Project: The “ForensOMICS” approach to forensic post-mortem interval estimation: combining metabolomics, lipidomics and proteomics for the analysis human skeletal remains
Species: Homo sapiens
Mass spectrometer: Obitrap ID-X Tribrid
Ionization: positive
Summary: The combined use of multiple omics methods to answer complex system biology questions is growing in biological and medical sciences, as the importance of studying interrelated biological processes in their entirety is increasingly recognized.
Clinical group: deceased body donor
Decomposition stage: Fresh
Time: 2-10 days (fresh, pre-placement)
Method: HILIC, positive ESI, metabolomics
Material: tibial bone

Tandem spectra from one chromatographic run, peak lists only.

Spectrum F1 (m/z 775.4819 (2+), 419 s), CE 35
mz,intensity
133.0853,999
147.3521,205
147.3615,344
147.3708,222
147.3794,214
173.4585,306
177.1112,317
243.1510,224
364.0036,213
638.7334,201
726.1986,203
849.6218,200
1284.5697,238
1542.6246,279

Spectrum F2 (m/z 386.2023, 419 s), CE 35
mz,intensity
126.1147,793
131.0813,959
154.1656,999
202.0378,828
250.9742,784
290.6873,952
379.1595,921

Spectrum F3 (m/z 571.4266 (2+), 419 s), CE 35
mz,intensity
124.8065,159
133.0852,999
135.4311,185
136.6543,149
151.2546,168
173.4611,675
177.1114,494
245.6502,215
504.1000,250
504.1486,246
707.2377,219
753.4335,268
908.4151,252

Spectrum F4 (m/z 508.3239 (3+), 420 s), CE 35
mz,intensity
133.0852,630
164.4795,135
173.4580,999
173.4671,196
177.1112,331
199.1243,189
236.2324,132
291.4105,134
304.6779,132
310.4642,136
336.9788,143
491.4294,360
585.2979,154
1451.3903,166

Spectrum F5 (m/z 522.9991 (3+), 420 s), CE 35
mz,intensity
133.0851,999
147.3429,278
147.3502,439
147.3588,467
147.3678,395
173.4565,429
173.4637,430
177.1112,564
243.1500,258
1002.5619,260
1108.7280,253
1166.3073,259
1249.1898,298
1340.0421,310

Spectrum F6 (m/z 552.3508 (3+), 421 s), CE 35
mz,intensity
147.3498,419
147.3597,839
147.3681,558
147.3772,396
173.4621,599
177.1113,993
221.1380,521
298.6061,359
465.3597,446
507.4249,420
535.4553,999
535.6402,374
549.5101,472
942.2014,365

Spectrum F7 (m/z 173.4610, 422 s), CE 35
mz,intensity
57.0032,78
58.7637,87
72.1778,75
101.6858,83
135.7375,92
136.4607,77
147.8497,89
152.3678,101
173.4622,999

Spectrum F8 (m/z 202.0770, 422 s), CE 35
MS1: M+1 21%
mz,intensity
61.0428,27
62.0598,36
93.9180,31
128.1406,41
186.8956,36
202.0769,999

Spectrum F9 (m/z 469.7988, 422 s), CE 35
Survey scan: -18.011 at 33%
mz,intensity
80.0819,777
87.0438,697
89.0245,753
133.0852,999
197.8767,803
284.2926,734
297.3722,785
317.7937,797
331.9292,733
374.1272,997
377.0640,721
432.3802,790

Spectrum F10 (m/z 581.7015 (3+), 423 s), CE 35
mz,intensity
173.4622,921
177.1113,961
221.1373,640
282.2785,664
285.8795,368
351.1110,411
460.0598,393
525.1771,437
537.5335,999
835.1105,369
916.8353,437
1052.7616,391
1249.1670,456
1462.8909,460

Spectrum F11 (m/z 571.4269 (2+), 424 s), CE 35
mz,intensity
133.0852,999
147.3402,281
147.3486,301
147.3592,510
147.3673,278
173.4590,425
177.1117,251
283.1746,232
301.9229,220
324.7189,225
365.2240,233
428.7610,452
563.4143,277
1019.9617,228

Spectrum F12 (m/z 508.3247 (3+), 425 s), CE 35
mz,intensity
133.0851,999
147.3323,329
147.3409,349
147.3516,365
147.3607,561
147.3789,327
173.4577,418
173.4651,311
177.1114,928
199.1246,303
217.1397,317
470.0914,322
491.4283,817
857.3675,421

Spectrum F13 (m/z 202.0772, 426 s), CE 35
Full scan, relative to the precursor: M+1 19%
mz,intensity
52.6450,29
58.7492,31
64.0502,36
66.3199,33
67.6508,28
90.1691,32
99.8269,28
173.4628,179
202.0768,999

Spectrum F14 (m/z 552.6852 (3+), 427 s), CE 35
mz,intensity
150.3790,75
170.4648,92
173.4611,999
177.1112,147
326.8579,87
373.1811,100
397.2434,119
535.4561,304
600.2745,98
633.9218,107
722.6964,124
888.5311,105
1464.2589,114

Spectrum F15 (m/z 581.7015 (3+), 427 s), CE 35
mz,intensity
147.3416,635
147.3589,972
147.3679,713
147.3755,907
173.4565,838
173.4647,868
177.1117,687
221.1375,680
282.2774,969
398.2485,565
537.5322,999
546.5460,636
796.5309,575
1095.0007,683

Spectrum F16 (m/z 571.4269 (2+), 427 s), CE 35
mz,intensity
133.0851,999
147.3408,322
147.3506,286
147.3588,426
147.3791,265
173.4630,354
221.1376,370
260.9707,245
285.9281,253
325.4229,244
483.4702,246
635.3840,273
767.9821,321
1011.6154,248

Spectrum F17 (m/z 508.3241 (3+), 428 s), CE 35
mz,intensity
133.0851,415
150.9872,94
158.9853,107
173.4614,999
177.1115,190
199.1245,117
202.0923,109
214.3044,99
221.1376,307
226.8793,113
353.2177,111
359.1839,118
491.4276,199
1331.9066,117

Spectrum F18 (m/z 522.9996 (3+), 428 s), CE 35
mz,intensity
133.0853,863
163.3775,155
173.4559,999
173.4656,946
177.1111,310
186.9661,179
199.1241,197
221.1376,230
221.5411,161
233.2395,162
280.7012,182
280.7926,180
415.9631,185
720.0717,215

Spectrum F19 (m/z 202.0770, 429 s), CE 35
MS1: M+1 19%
mz,intensity
102.9011,30
103.9025,34
106.0965,32
202.0769,999

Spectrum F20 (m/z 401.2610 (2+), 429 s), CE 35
mz,intensity
89.0592,741
121.9898,624
125.9079,478
133.0847,905
146.4088,608
158.9996,564
173.4557,869
173.4634,999
209.7157,639
216.9980,716
238.7189,546
283.7665,738
292.6131,623
342.8278,652

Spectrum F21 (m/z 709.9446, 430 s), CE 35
mz,intensity
87.0443,317
89.0598,999
113.0600,115
133.0864,478
177.1124,268
286.1364,124
296.7989,127
320.7640,118
440.2078,195
496.2711,177
498.2057,116
552.3314,146
608.3973,148
664.4612,310

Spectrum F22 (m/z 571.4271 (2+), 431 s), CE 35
mz,intensity
133.0851,999
157.5486,234
173.4615,813
177.1114,559
188.8659,219
191.9620,224
227.3842,244
238.1476,234
273.6757,227
283.5372,223
345.1124,225
357.8416,226
1062.5128,241
1105.2068,272

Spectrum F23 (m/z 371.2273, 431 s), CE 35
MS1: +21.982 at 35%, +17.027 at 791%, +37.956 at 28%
mz,intensity
62.8525,370
65.8645,415
66.0279,502
99.2763,384
133.4314,413
137.3507,380
147.3399,442
147.3494,671
147.3580,999
147.3684,724
147.3868,401
169.8616,350
173.4604,755
201.7177,372

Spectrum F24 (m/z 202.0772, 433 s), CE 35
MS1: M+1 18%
mz,intensity
115.9395,29
144.0159,27
157.0987,27
202.0767,999

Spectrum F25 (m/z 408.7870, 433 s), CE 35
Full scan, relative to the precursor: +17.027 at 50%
mz,intensity
89.0593,999
110.8960,789
186.9565,718
196.0997,693

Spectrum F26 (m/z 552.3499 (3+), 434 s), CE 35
mz,intensity
173.4609,999
177.1109,266
221.1378,195
237.1468,122
243.1498,142
276.5109,141
280.1742,135
284.0136,150
535.4521,349
555.2292,126
641.6815,148
647.1711,170
800.9531,149
1649.6735,159

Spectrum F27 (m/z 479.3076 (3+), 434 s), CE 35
mz,intensity
133.0853,219
173.4618,999
176.7350,112
177.1111,123
221.2793,104
398.3524,106
404.0392,123
458.4103,113
673.4733,135
678.4715,117
803.4335,119
873.8449,122
1089.7684,130
1276.5980,130

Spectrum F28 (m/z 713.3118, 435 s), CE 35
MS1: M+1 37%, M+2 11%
mz,intensity
89.0599,83
136.0760,999
197.1291,64
205.0978,69
223.1084,147
239.1031,73
312.1564,90
402.1686,75
429.2150,184
447.2262,231
457.2109,129
475.2217,92
489.2007,61
532.2429,192

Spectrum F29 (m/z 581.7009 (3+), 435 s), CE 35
mz,intensity
151.2337,125
173.4567,999
173.4663,541
173.4840,126
177.1116,264
211.1382,174
221.1374,193
268.3597,153
277.6238,149
387.3611,180
499.3045,165
551.4232,168
553.7903,192
1172.5293,167

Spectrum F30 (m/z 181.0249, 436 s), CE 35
mz,intensity
62.9286,182
79.9552,144
121.9768,145
122.9609,250
139.9873,999
163.0032,99
181.0248,310

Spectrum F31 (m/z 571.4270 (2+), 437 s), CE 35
mz,intensity
133.0852,999
147.3571,585
147.3667,362
147.3762,301
173.4587,490
177.1118,562
230.6206,283
499.5930,317
507.2666,287
517.2130,279
659.9532,284
767.6403,305
805.9672,271
901.2489,343

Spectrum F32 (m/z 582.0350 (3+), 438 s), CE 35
mz,intensity
166.0507,181
173.4592,999
192.0341,183
205.8084,205
221.1376,410
282.2772,324
299.3044,270
304.5728,195
408.0929,192
629.9504,207
798.5241,266
836.7451,215
1450.7072,216
1559.9130,241

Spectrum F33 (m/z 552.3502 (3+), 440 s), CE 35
mz,intensity
136.0750,543
137.0786,164
173.4554,686
173.4649,999
177.1113,450
202.6968,147
221.1372,202
243.0577,147
298.6572,164
365.7613,140
431.2191,172
477.2224,231
535.4540,254
1336.5128,169

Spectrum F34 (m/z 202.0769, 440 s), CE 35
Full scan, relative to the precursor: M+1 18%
mz,intensity
54.9970,31
55.0539,34
60.0486,32
70.9451,29
98.9253,34
174.8288,29
202.0768,999

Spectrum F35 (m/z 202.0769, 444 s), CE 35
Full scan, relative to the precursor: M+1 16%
mz,intensity
72.0803,39
142.0871,39
202.0769,999

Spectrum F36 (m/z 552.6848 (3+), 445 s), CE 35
mz,intensity
147.3474,549
147.3577,813
147.3654,731
147.3744,564
173.4579,787
177.1114,999
199.1245,632
221.1381,541
273.6789,516
497.2851,534
535.4563,805
950.7128,658
1162.2091,596
1209.4363,590

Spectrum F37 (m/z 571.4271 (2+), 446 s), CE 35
mz,intensity
133.0852,680
139.6487,173
173.4568,999
173.4662,525
177.1113,183
181.9337,146
230.0484,150
255.7788,156
263.9858,147
272.7160,185
370.9669,200
380.0963,190
844.0366,214
846.1727,215

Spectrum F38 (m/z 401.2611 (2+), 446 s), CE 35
mz,intensity
89.0592,484
133.0850,679
147.3406,625
147.3502,624
147.3595,999
147.3688,639
173.4593,799
212.1170,523
247.9309,451
260.2439,470
266.0792,471
360.8372,585
403.2629,506
798.1068,596

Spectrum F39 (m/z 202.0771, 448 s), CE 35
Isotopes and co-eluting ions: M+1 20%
mz,intensity
58.0869,34
202.0768,999

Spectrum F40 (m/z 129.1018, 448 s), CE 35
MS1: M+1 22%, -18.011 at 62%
mz,intensity
68.7463,93
72.0804,999
129.1016,433

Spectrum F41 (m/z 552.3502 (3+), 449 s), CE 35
mz,intensity
140.7040,87
173.4585,999
177.1115,191
195.0237,104
200.6624,97
215.8590,110
277.0738,96
292.1429,93
371.3010,113
399.6106,102
526.7440,128
535.4549,270
1195.7097,125

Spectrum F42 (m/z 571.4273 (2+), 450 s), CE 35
mz,intensity
133.0851,999
147.3366,265
147.3468,318
147.3567,380
147.3663,420
147.3748,260
173.4604,433
177.1113,462
184.5404,235
355.1853,259
482.6205,279
566.9642,253
839.2444,247
1102.1874,263

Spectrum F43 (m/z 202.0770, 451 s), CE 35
mz,intensity
86.0959,109
88.9748,29
98.0595,44
102.0908,48
112.0123,30
113.8437,27
117.9137,31
143.0810,66
202.0768,999

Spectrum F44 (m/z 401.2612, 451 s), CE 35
mz,intensity
77.9924,277
80.9816,297
89.0592,999
90.9768,287
124.0801,294
133.0852,459
158.8663,277
161.9777,277
166.8123,254
194.9944,305
197.1325,255
215.9746,273

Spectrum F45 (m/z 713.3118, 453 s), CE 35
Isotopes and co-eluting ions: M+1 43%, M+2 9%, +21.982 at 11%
mz,intensity
136.0760,999
182.0816,76
197.1293,62
205.0976,64
223.1085,226
225.1240,68
239.1032,67
312.1567,69
402.1685,115
429.2155,114
447.2253,100
457.2102,100
475.2218,89
532.2427,230

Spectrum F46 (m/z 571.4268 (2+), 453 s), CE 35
mz,intensity
133.0853,999
147.3451,387
147.3559,538
147.3641,490
147.3751,291
147.3826,295
150.2100,294
173.4596,498
177.1111,359
233.1492,295
250.0317,299
337.9910,337
844.5789,364
975.1532,336

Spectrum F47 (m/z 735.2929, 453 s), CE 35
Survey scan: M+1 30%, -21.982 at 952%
mz,intensity
106.0629,30
112.8518,29
112.9176,29
184.1183,50
203.1876,46
209.2637,50
390.7776,61
433.2304,55
469.2053,62
551.6783,53
554.2181,64
572.2305,370
735.2935,999

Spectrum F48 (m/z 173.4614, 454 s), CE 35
mz,intensity
69.0330,353
73.9381,332
86.0596,999
110.0282,283
113.0705,397

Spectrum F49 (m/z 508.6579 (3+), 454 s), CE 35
mz,intensity
133.0852,972
173.4573,999
177.1112,522
221.1375,579
229.3224,356
292.3372,365
362.6853,350
477.1773,351
491.4286,425
565.4108,355
745.3191,373
787.2119,362
1020.6073,358
1031.6409,400

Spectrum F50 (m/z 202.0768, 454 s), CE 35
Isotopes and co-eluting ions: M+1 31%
mz,intensity
53.9023,27
79.0006,30
86.0962,32
110.0472,29
112.0532,30
159.1593,41
181.1034,27
202.0768,999

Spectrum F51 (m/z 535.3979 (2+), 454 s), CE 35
mz,intensity
133.0853,794
147.3377,601
147.3463,750
147.3562,999
147.3661,994
173.4584,934
318.7902,954
339.4959,517
383.9257,522
408.7869,826
471.7936,996
489.8040,808
622.1398,539
995.4451,579

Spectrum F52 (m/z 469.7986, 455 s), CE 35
mz,intensity
70.0648,671
71.9850,394
89.0592,999
105.0020,416
130.0551,321
135.0227,386
257.0535,429
321.0577,371
404.8058,396
453.3454,397

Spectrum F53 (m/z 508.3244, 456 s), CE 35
mz,intensity
86.0959,134
124.9992,81
133.0852,45
166.0930,26
184.0725,999
496.2854,27

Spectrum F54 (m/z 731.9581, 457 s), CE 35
mz,intensity
89.0598,999
119.8380,178
133.0863,757
216.1960,221
258.8399,192
317.0996,191
392.0630,198
408.3359,189
428.3647,184
428.7498,208
437.4449,194
468.4649,198
586.7690,205
608.9090,193

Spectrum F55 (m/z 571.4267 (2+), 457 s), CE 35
mz,intensity
109.1578,315
133.0850,999
140.2744,288
173.4566,356
173.4635,757
177.1113,643
186.4878,316
199.9286,381
239.8673,347
256.2047,319
321.2507,370
340.8675,432
393.9087,386
897.5494,464

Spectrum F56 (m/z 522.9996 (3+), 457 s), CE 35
mz,intensity
133.0853,999
147.1077,295
158.2319,332
173.4590,611
209.0764,330
309.3155,339
1466.5552,423
1516.9535,423

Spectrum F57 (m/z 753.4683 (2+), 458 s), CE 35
mz,intensity
133.0852,999
147.3400,347
147.3488,431
147.3593,560
147.3687,333
173.4588,580
177.1114,577
209.1644,261
221.1375,258
328.6930,309
432.3985,356
540.9650,319
726.7653,319
989.0941,304

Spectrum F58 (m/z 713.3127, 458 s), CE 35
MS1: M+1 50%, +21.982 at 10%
mz,intensity
87.9657,142
89.0596,276
132.0504,139
136.0761,999
137.0790,211
153.8274,128
187.2005,137
277.9520,132
297.9266,128
342.2807,151
442.4193,163
458.2133,168
533.2461,159
660.7520,154

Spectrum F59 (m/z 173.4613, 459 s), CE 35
mz,intensity
63.9685,502
83.9219,558
86.0595,999
113.0704,672
114.0542,581
166.9060,572

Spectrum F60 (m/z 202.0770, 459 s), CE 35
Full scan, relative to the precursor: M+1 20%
mz,intensity
88.0229,28
93.1271,28
97.8775,31
107.0788,35
202.0769,999
